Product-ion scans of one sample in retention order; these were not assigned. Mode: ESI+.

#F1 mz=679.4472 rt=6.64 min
> 10 %:
137.104 / 288.084 / 307.266 / 337.102 / 338.107 / 365.134 / 366.144 / 676.495 / 677.517 / 677.548

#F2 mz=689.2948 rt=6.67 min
> 10 %:
327.253 / 397.381 / 521.382 / 522.384 / 685.440 / 685.533 / 686.438 / 686.495 / 687.467 / 687.496

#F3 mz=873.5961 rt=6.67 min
> 10 %:
147.123 / 335.099 / 407.294 / 496.323 / 693.333 / 869.598 / 870.593 / 870.645 / 871.591 / 873.605

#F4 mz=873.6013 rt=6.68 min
> 10 %:
157.123 / 871.117 / 871.595 / 871.624 / 873.598
≤ 10 %:
81.024 / 118.095 / 621.411 / 855.834 / 870.610

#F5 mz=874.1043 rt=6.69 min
> 10 %:
217.103 / 871.628 / 872.102 / 872.592 / 874.099
≤ 10 %:
175.130 / 389.244 / 563.384 / 679.461 / 871.572

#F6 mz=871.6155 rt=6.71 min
> 10 %:
81.037 / 185.117 / 197.120 / 206.144 / 215.146 / 273.187 / 297.064 / 330.222 / 505.345 / 870.114

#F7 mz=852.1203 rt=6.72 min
> 10 %:
101.092 / 108.083 / 117.087 / 166.127 / 175.133 / 204.152 / 233.173 / 262.195 / 291.214 / 425.312

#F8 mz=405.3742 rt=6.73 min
> 10 %:
145.052 / 164.072 / 405.377
≤ 10 %:
111.080 / 121.092 / 151.103 / 216.063 / 251.203 / 293.252 / 365.301

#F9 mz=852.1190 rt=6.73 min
> 10 %:
108.081 / 115.071 / 117.088 / 166.128 / 175.131 / 195.149 / 204.153 / 233.177 / 262.192 / 291.216

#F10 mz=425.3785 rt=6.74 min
> 10 %:
121.100 / 149.128 / 191.178 / 205.192 / 207.171 / 217.194 / 269.230 / 329.284 / 407.370 / 425.383

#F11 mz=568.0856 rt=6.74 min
> 10 %:
99.077 / 108.083 / 115.069 / 117.088 / 175.131 / 310.314 / 411.363 / 412.369 / 565.575 / 566.562

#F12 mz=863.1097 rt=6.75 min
> 10 %:
99.076 / 117.087 / 175.131 / 186.122 / 215.145 / 233.176 / 244.166 / 273.186 / 360.245 / 563.389

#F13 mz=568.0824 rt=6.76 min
> 10 %:
79.057 / 108.083 / 117.087 / 175.131 / 204.151 / 282.279 / 310.306 / 411.364 / 412.371 / 565.556

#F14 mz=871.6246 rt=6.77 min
> 10 %:
159.137 / 186.121 / 213.121 / 354.982 / 503.317 / 505.330 / 621.418 / 679.459 / 796.537 / 871.625

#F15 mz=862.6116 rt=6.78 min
> 10 %:
117.087 / 175.131 / 186.122 / 215.146 / 233.174 / 244.166 / 273.187 / 302.207 / 360.251 / 389.255

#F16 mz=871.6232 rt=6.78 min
> 10 %:
81.026 / 117.086 / 133.082 / 157.117 / 505.357 / 565.393 / 621.420 / 679.473 / 737.497 / 868.556

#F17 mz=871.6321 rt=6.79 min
> 10 %:
157.098 / 175.133 / 186.125 / 233.179 / 244.163 / 331.225 / 390.784 / 505.339 / 621.414 / 869.622

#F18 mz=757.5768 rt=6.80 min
> 10 %:
186.122 / 273.189 / 331.231 / 583.392 / 757.582
≤ 10 %:
267.191 / 274.184 / 302.230 / 444.230 / 754.514

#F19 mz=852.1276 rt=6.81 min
> 10 %:
99.077 / 115.070 / 117.088 / 137.104 / 175.131 / 204.150 / 233.173 / 262.195 / 291.218 / 349.258

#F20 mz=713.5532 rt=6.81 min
> 10 %:
713.551
≤ 10 %:
171.014 / 173.121 / 217.107 / 219.141 / 461.340 / 655.549 / 710.446 / 710.595 / 710.649

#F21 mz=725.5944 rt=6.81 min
> 10 %:
495.268 / 551.330 / 552.334 / 607.396 / 608.388 / 663.456 / 664.456 / 686.421 / 723.576 / 725.586

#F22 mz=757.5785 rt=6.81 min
> 10 %:
157.100 / 267.171 / 409.274 / 411.366 / 438.280 / 496.833 / 738.483 / 753.623 / 755.449 / 757.581

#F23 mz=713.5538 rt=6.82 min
> 10 %:
709.601 / 713.552
≤ 10 %:
167.103 / 285.170 / 286.154 / 291.225 / 461.331 / 524.334 / 710.621 / 711.542

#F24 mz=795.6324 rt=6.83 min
> 10 %:
795.635
≤ 10 %:
137.107 / 186.120 / 195.099 / 215.151 / 264.192 / 310.271 / 479.228 / 660.441 / 755.384

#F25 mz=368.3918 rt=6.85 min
> 10 %:
366.140 / 368.392
≤ 10 %:
117.086 / 134.093 / 183.100 / 210.045 / 267.064 / 267.150 / 305.288 / 366.352

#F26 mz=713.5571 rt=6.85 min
> 10 %:
157.107 / 713.558
≤ 10 %:
115.072 / 167.103 / 312.291 / 393.194 / 567.419 / 693.528 / 698.540 / 710.626

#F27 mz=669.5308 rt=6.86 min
> 10 %:
669.526
≤ 10 %:
121.013 / 197.009 / 227.207 / 339.228 / 365.121 / 365.142 / 667.345 / 667.503 / 667.555

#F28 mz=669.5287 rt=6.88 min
> 10 %:
669.527
≤ 10 %:
207.032 / 233.161 / 311.293 / 325.202 / 339.225 / 507.415 / 508.417 / 666.707 / 667.554

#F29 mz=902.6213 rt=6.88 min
> 10 %:
175.131 / 900.146 / 902.624
≤ 10 %:
188.127 / 195.804 / 243.176 / 261.160 / 899.112 / 899.612 / 900.674

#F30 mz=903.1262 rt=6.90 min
> 10 %:
901.605 / 903.117
≤ 10 %:
80.997 / 175.132 / 587.499 / 679.461 / 738.500 / 900.301 / 900.639 / 901.126

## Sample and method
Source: Homo sapiens
Mass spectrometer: maXis
Sample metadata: material: skin; clinical group: healthy
Title: DrugMetabolism
